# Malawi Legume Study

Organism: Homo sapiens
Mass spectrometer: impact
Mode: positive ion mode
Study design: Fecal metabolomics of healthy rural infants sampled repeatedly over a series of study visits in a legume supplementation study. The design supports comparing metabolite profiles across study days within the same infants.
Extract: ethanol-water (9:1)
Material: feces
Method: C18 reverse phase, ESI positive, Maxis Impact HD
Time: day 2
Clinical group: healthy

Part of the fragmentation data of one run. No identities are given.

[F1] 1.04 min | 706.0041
644.0144 100
602.0201 28
622.0388 19
246.9328 13
522.8779 12
641.0074 10
632.1459 9
446.3391 9
603.0262 9
330.9333 8
562.0052 8
582.0052 8
600.9291 8
684.4799 8
312.9561 8
645.0203 8
658.0696 8
601.9705 8
659.5895 7
684.1959 7
357.9813 7
402.9325 7
418.0417 7
450.8478 7
494.7720 7
651.8982 7
212.9124 6
455.9079 6
498.3769 6
539.9602 6
630.9426 6
309.9613 6
365.1393 6
390.9082 6
477.9863 6
643.1447 6

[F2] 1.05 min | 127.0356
127.0380 100
84.9578 18
102.9682 11
99.0043 5
120.9821 5
115.0054 4

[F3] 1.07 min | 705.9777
644.0123 100
705.9860 50
643.9503 18
602.0172 18
622.0267 18
645.0081 18
536.2740 10
262.0053 10
526.0211 9
640.9731 9
133.9699 9
350.9464 9
476.9654 8
581.9429 8
90.9720 8
337.0965 8
582.0117 8
317.3079 7
497.9861 7
657.9694 7
369.9664 7
603.8402 7
612.7985 7
643.8721 7
351.8073 7
519.9966 7
611.9216 7
455.9811 6
536.9370 6
650.5059 6
86.9054 6
661.0953 6
84.9170 6
510.7997 6
533.9406 6
558.8495 5

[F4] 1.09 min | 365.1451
134.0650 100
336.9189 74
122.0270 67
175.9913 67
278.8527 67
109.1011 50
120.0602 50
201.0167 50
320.0657 48
87.0791 43
268.9345 43

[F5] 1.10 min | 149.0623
149.0595 100
105.0329 13
102.0121 6
122.0153 6
116.0289 6
123.8681 4
139.9807 4

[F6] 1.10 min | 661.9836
622.0284 100
659.9910 27
602.0109 19
540.0009 13
264.9828 12
290.9272 12
229.9192 10
185.9473 9
623.0477 9
337.0899 8
441.3985 8
621.4123 8
354.9228 8
360.1014 8
457.5497 8
518.0141 8
267.0447 7
427.8514 7
541.6740 7
331.8837 7
310.9305 7
402.8868 7
168.0044 6
254.9323 6
400.1293 6
413.9105 6
404.9727 6
621.9340 6
643.9915 6
292.9486 6
370.9930 6
413.9741 6
457.9748 6
475.9996 6
560.7820 6
561.0894 6

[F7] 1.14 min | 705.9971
644.0115 100
645.0139 17
308.9370 15
685.9684 14
602.0141 11
249.0536 11
424.8594 11
538.0215 10
520.0021 8
643.9498 8
83.0209 7
204.0853 7
302.9628 7
572.9817 7
255.0595 7
603.0095 7
322.0533 6
549.1942 6
673.9337 6
300.9834 6
532.2884 6
643.1247 6
300.9496 5
169.0365 5
569.8862 5
665.9482 5
352.0686 5
382.0197 5
385.8888 5
526.7498 5
582.0643 5
591.3030 5
601.9008 5
646.0140 5
88.1154 4
287.9403 4

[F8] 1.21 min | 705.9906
644.0115 100
705.9876 47
602.0212 21
245.9422 11
645.0115 11
601.8112 10
474.4156 9
274.9599 8
311.9629 8
559.0326 8
622.0170 8
498.0155 7
518.0110 7
354.9750 7
389.9374 7
447.9435 7
543.4380 7
536.9658 7
603.1923 7
86.0953 6
208.9245 6
316.9406 6
393.2976 6
637.4862 6
309.9513 6
178.0553 6
669.6284 6
299.6919 5
331.2137 5
518.5710 5
643.9276 5
102.9733 5
558.0304 5
603.0312 5
643.8979 5
84.9618 5

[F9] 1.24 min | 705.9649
644.0045 100
705.9735 50
645.0039 32
602.0212 32
622.0240 15
643.9619 15
263.9431 13
547.9579 11
354.9600 10
604.2819 9
643.9109 9
557.8088 8
589.2881 8
84.9549 8
413.9794 8
609.8428 8
214.9299 7
616.8945 7
623.9330 7
665.9634 7
336.9473 7
616.9407 7
167.0329 7
287.9151 7
309.9988 7
497.1299 7
597.9614 7
601.8610 7
290.9290 6
366.1245 6
396.7081 6
539.7424 6
657.9413 6
267.9364 6
316.9049 6
406.8981 6

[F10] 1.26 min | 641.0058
641.0085 100
602.0161 47
603.0381 25
595.9571 18
239.0435 17
246.9279 16
318.0004 15
622.0273 14
203.0060 14
208.9645 14
405.4817 13
371.9669 13
604.0318 13
639.4220 13
277.0563 12
282.0809 12
416.9941 12
421.9418 12
319.1075 12
360.9924 12
378.2221 12
248.9819 11
476.9922 11
493.9107 11
243.9148 11
638.9669 11
183.9532 10
375.9540 10
501.9737 10
296.9338 10
331.9335 10
489.9521 10
366.8556 9
414.9471 9
437.9384 9

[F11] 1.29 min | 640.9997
641.0092 100
602.0318 39
603.0270 17
540.0218 17
331.9600 16
542.0107 15
582.0068 15
453.9980 14
591.1693 13
435.9845 13
417.9776 12
309.9860 12
493.7817 11
512.8035 11
537.8595 11
276.9505 11
227.9632 10
304.1608 10
493.1454 10
521.5872 10
580.5983 10
619.9859 10
246.9116 9
269.9915 9
598.1852 9
637.9482 9
197.9115 9
477.9866 9
289.1889 9
357.8993 9
466.8804 9
541.0082 9
245.9324 8
366.1477 8
437.8796 8
581.9460 8

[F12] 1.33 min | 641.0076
641.0071 100
602.0189 59
582.0087 26
518.0130 17
260.0032 13
539.1620 12
601.9637 11
231.0588 10
480.8548 10
203.9866 9
340.9218 9
274.9361 9
288.9283 9
331.9540 9
406.2991 9
519.9955 9
455.9675 8
515.9609 8
270.9146 8
352.9864 8
409.8660 8
519.0095 8
520.0547 8
539.4545 8
628.9410 8
206.9657 8
253.9203 8
297.0001 8
337.0981 8
475.9954 8
518.8336 8
597.9510 8
624.4478 8
352.9092 7
413.9793 7
435.0566 7

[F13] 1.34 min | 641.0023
641.0064 100
602.0203 93
582.0115 21
562.0039 19
518.0092 16
323.9268 14
498.8863 14
632.6910 14
328.8484 13
388.9073 13
197.0108 12
204.0884 12
481.5282 12
603.0174 12
212.9122 12
579.4620 12
228.9053 12
438.8905 11
520.0098 11
232.8997 10
432.8687 10
276.9436 10
428.8575 10
477.9895 10
241.9364 9
246.9156 9
327.9995 9
329.9931 9
334.0062 9
478.9663 9
188.0091 9
386.4267 9
290.9228 8
331.1809 8
542.4058 8
285.9510 8

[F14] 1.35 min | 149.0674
105.0361 100
122.0034 30
114.0280 28
107.9503 27
121.0294 26
130.0099 25
122.0234 24
106.0445 23
135.0664 22
131.9945 21
131.0106 16

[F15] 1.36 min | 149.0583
149.0612 100
122.0152 12
88.0753 10
99.0020 9
107.0816 9
102.0340 8
105.0354 8
139.0367 8
106.0366 7
140.0283 7
95.0530 7
104.0108 6
106.0855 5

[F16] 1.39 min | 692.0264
622.0253 100
195.0386 16
376.8423 15
623.0201 15
455.9872 13
643.9530 12
392.0249 11
420.9413 11
149.0610 10
619.9665 10
347.0447 10
448.8554 10
186.9611 10
429.0580 10
539.9929 10
140.9819 9
244.9265 9
640.7972 9
417.0870 8
582.0224 8
603.0408 8
309.9633 8
159.0100 8
227.0548 8
263.9522 8
279.9078 8
352.9836 8
398.8297 8
521.8173 8
535.5810 8
439.8949 7
393.9763 7
430.8644 7
475.9662 7
406.9138 7
602.0115 7

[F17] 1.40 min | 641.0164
602.0152 100
637.9794 35
284.8682 32
543.0058 29
404.0829 28
521.9904 28
603.0320 24
272.9700 24
296.0600 23
199.1142 22
355.0255 21
582.0269 21
591.3551 21
238.8928 20
210.9126 20
257.1393 20
313.1533 19
290.0047 18
394.0949 18
501.1491 17
526.8835 17
339.2295 17
539.6754 17
562.9413 17
551.9613 16
233.9706 15
312.9463 15
374.9800 15
452.8450 15
562.0164 15
268.9876 14
620.7891 14
621.9562 14
270.9470 13
416.0342 13

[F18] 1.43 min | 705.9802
644.0088 100
705.9813 65
645.0145 19
643.9429 10
145.0146 6
288.9301 6
602.0129 6
168.0031 5
613.2427 5
387.0561 5
333.9734 5
440.9868 5
560.2472 5
619.7758 5
685.9692 5
206.9709 5
227.9292 5
420.9362 5
643.8748 4
409.8217 4
577.4114 4
595.9634 4
619.4318 4
503.6079 4
560.3030 4
389.0030 4
492.8166 4
601.9728 4
621.7828 4
540.0081 4
543.9531 4
455.0573 3
557.1475 3
564.8333 3
593.0918 3
610.3900 3

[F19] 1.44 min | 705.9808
644.0078 100
705.9831 67
645.0176 30
602.0242 17
518.0132 12
703.9561 12
446.4111 12
685.9722 10
185.9787 8
350.9524 8
644.0889 8
622.0226 8
623.0340 8
351.9571 8
657.9734 7
356.9666 7
300.9285 6
431.9552 6
525.2302 6
625.9521 6
83.0113 6
599.9605 6
242.8794 6
349.8777 6
413.3722 6
491.9047 6
601.6585 5
391.2804 5
447.9965 5
521.9838 5
267.9352 5
369.1909 5
518.9566 5
603.0960 5
689.9850 5
365.1281 5

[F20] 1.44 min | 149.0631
149.0608 100
105.0347 22
122.0185 8
106.0338 6
132.0042 5
97.0088 5
130.0587 5
121.0289 4
80.9940 4

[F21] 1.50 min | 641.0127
602.0205 100
603.0356 72
296.2043 70
482.1017 62
335.9800 58
383.9995 58
457.9934 58
183.9579 56
266.9666 56
328.8784 56
384.9643 56
337.1035 54
498.9943 54
578.0952 54
617.9587 50
216.0095 48
233.9674 48
252.9627 48
298.9935 48
206.9676 46
311.9528 46
539.9324 44
560.2773 44
604.0508 42
254.9485 40
437.0710 40
560.7059 40
264.9990 38
519.0163 38
526.9124 38
542.0162 38
623.0418 38
436.9774 36
541.2269 36
581.2830 36

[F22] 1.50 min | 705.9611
644.0139 100
602.0250 16
622.0320 14
538.0297 12
643.9103 10
683.9717 10
455.9827 9
354.1102 9
171.9060 9
465.0637 8
511.9522 8
418.0105 8
564.9165 7
129.0514 7
82.9478 7
83.0581 7
351.9967 6
467.9247 6
291.9328 6
602.6573 6
367.3938 6
645.0356 6
84.9617 5
660.8326 5
294.9819 5
492.9760 5
493.9229 5
697.9875 5
373.9449 5
413.9717 5
439.9575 5
622.7913 5
677.9855 5
373.0867 5
398.0265 5
644.9629 5

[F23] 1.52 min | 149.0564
149.0598 100
105.0327 21
104.0085 9
132.0037 8
130.0854 7
125.0205 5
126.0331 4
138.0260 4
122.0211 3
132.1038 3
142.0261 3

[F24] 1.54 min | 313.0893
149.0597 100
105.0337 11
271.0756 11
295.0621 10
298.9241 7
253.0665 6
93.0686 6
254.0523 6
283.0390 6
313.0912 6
167.0163 5
167.1041 5
264.1345 5
150.0652 5
197.0155 5
130.0493 5
182.0240 5
140.0181 4
163.0636 4
249.0725 4
235.9475 4
272.0746 4
309.0462 4
310.8942 4
311.1891 4
168.0251 4
208.0345 4
273.0010 4
165.0932 4
166.0304 4
211.0542 4
162.0187 3
209.9456 3
218.0611 3
228.9783 3
266.0210 3

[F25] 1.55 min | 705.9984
644.0096 100
582.0226 15
413.9729 13
646.0261 12
645.0071 11
540.0084 10
645.0352 8
325.2429 8
643.9243 7
321.9377 7
518.0059 6
623.0004 6
417.0865 6
439.0555 6
343.0076 6
478.9760 6
286.9322 5
544.0274 5
644.9619 5
365.1234 5
602.0239 5
685.9924 5
84.9600 5
645.1965 5
657.9852 5
324.9996 5
371.9801 5
448.8556 5
480.8140 5
487.8140 5
491.0957 5
505.0696 5
628.7809 5
646.1111 5
183.9569 4
332.9357 4

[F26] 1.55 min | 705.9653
644.0061 100
602.0254 26
645.0184 18
603.0239 12
474.5456 10
641.0004 10
213.0064 9
464.2170 9
562.6124 8
645.4615 8
677.9951 8
513.9063 8
522.7654 8
550.8011 8
499.1747 8
697.9778 7
571.0805 7
160.9968 7
284.9314 7
375.0259 7
519.9391 7
289.9413 6
613.9769 6
427.9883 6
528.9924 6
645.9308 6
270.1680 6
300.9368 6
346.0171 6
562.0065 6
353.9602 6
558.4971 6
643.9342 5
660.5716 5
678.9304 5
268.9932 5

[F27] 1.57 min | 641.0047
641.0052 100
602.0097 49
491.4708 22
541.9983 19
417.9776 17
540.0082 17
614.9841 16
286.0222 15
229.9783 14
331.9567 14
371.9677 13
562.0026 13
474.5805 13
583.1394 12
637.5678 12
244.9346 11
621.9780 11
329.9570 11
336.8708 11
389.3770 11
582.0173 11
512.1764 10
596.7346 10
636.2696 10
435.9781 9
477.9997 9
562.9762 9
317.9396 9
366.8315 9
393.9217 9
474.2360 9
185.9513 8
426.8745 8
551.0079 8
639.3439 8
159.0064 8

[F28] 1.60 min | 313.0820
149.0603 100
271.0707 17
208.0437 14
105.0354 12
166.0297 7
208.0087 6
253.2547 6
268.0735 6
247.0195 6
265.2147 5
311.2584 5
141.0935 5
181.0358 5
247.0846 5
133.0542 5
279.1816 5
140.0187 4
250.9222 4
139.0178 4
198.9866 4
269.0771 4
291.9615 4
108.0444 4
150.0652 4
225.0753 3
226.0673 3
164.9875 3
182.0241 3
233.0591 3
257.0099 3
295.0517 3
256.9297 3
150.0332 3

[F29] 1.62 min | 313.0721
149.0601 100
208.0432 11
140.0176 10
106.0752 7
311.2520 7
244.9071 6
149.0192 5
95.0818 5
105.0323 5
184.8535 5
247.0850 5
95.0347 5
109.0616 5
184.0514 5
153.0260 4
265.2411 4
106.0365 4
148.8785 4
151.0082 4
229.0797 4
247.2478 4
271.0828 4
108.0391 4
183.0275 4
190.9385 3
295.0794 3
299.1279 3
166.0330 3
264.9046 3
274.0253 3
229.0642 3
225.0439 3
228.9704 3

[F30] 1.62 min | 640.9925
640.9973 100
602.0187 91
622.0297 25
480.9866 18
463.0822 16
611.4255 16
456.0087 16
492.9168 15
199.9837 14
425.2818 14
533.0623 14
297.9930 13
617.9832 13
241.9497 13
395.1916 13
562.0083 13
509.0579 12
138.9660 12
253.9815 11
371.9705 11
520.9487 11
583.0277 11
125.9918 11
414.9093 11
167.9671 10
308.0633 10
354.9195 10
454.0085 10
519.6643 10
521.7418 10
521.9339 10
599.9591 10
309.9485 10
359.1630 10
521.9973 10
534.9843 10

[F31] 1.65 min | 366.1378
337.1989 100
152.0610 81
357.3742 65
150.0270 60
97.0261 58
338.2185 56
272.1761 54
325.9520 54
357.6999 50
255.7328 48
147.1193 46
120.9790 44
130.0512 44
153.0903 44
203.1056 44
341.1804 42
250.0589 40
306.8601 40
358.1134 40
359.4232 40
139.0814 38
151.0630 38
339.1842 38
255.1346 35
327.1552 33
361.8981 33
282.0477 31
357.9823 31
364.2192 31

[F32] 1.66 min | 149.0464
105.0332 100
132.0019 30
132.0481 20
126.9724 20
130.0079 20
147.0084 19
99.0028 16
84.9600 15
121.9536 15
88.1147 15
88.0139 13
95.0495 12

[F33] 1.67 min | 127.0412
127.0396 100
84.9606 37
102.9700 13
110.0486 9
120.9790 8
100.0615 6
85.9584 4
81.0323 4
84.0418 4

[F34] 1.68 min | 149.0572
149.0589 100
105.0347 12
88.0236 8
84.9578 8
130.0859 6
77.0386 4
118.0280 4

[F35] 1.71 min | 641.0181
602.0143 100
455.9962 44
603.0170 38
508.7692 27
525.9772 27
562.0065 26
621.9158 26
639.3727 26
331.0007 25
352.0654 25
435.0796 24
506.7755 24
518.2008 24
248.9140 23
286.9462 23
622.0548 23
624.9645 23
206.9742 21
372.9496 21
597.5721 21
269.9380 21
290.9188 21
460.9520 21
483.2365 21
289.9442 20
411.8419 20
488.9421 20
393.9045 19
377.9155 18
434.4720 18
450.1919 18
479.9166 18
560.9523 18
361.9797 17
452.0636 17
520.0108 17

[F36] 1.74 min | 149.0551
105.0336 100
134.9412 28
144.9619 22

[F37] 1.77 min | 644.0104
644.0091 100
641.0038 12
602.0184 7
642.0200 3
582.0215 2
622.0215 2
641.5054 2
578.4597 2
541.9876 2
247.9291 2
583.0197 1
375.0357 1
542.7281 1
297.9869 1
211.1490 1
539.5251 1
562.9904 1
318.9922 1
601.8514 1
627.7450 1
234.9041 1
301.0790 1
339.9532 1
503.8613 1
599.9122 1
603.0291 1
443.9981 1
613.8312 1
478.9187 1
371.9597 1
270.9146 1
224.9773 1
393.9618 1
585.2392 1
573.5046 1
628.7408 1

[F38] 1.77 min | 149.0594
149.0592 100
105.0346 19
136.1364 9
121.0264 6
130.0834 6
144.0236 6
86.0974 5

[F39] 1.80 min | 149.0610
149.0593 100
132.0074 14
105.0331 13
139.0258 8
97.0280 6
110.0147 6
146.0065 5
146.0352 5
126.9962 5

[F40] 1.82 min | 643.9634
641.0035 100
602.0222 43
641.5099 31
642.0131 14
542.0021 14
524.9518 12
637.9224 12
125.9940 10
393.9662 10
455.9792 10
351.1381 9
628.2209 9
281.9896 8
290.9423 8
356.8837 8
476.1538 8
352.9470 8
479.9836 8
527.9558 8
317.3157 8
618.8409 8
638.9843 8
208.8607 7
246.9887 7
267.1509 7
422.0586 7
502.0291 7
514.4177 7
544.9771 7
350.9444 7
376.1207 7
339.9600 7
549.5682 7
603.0161 7
639.9609 7
458.0106 6
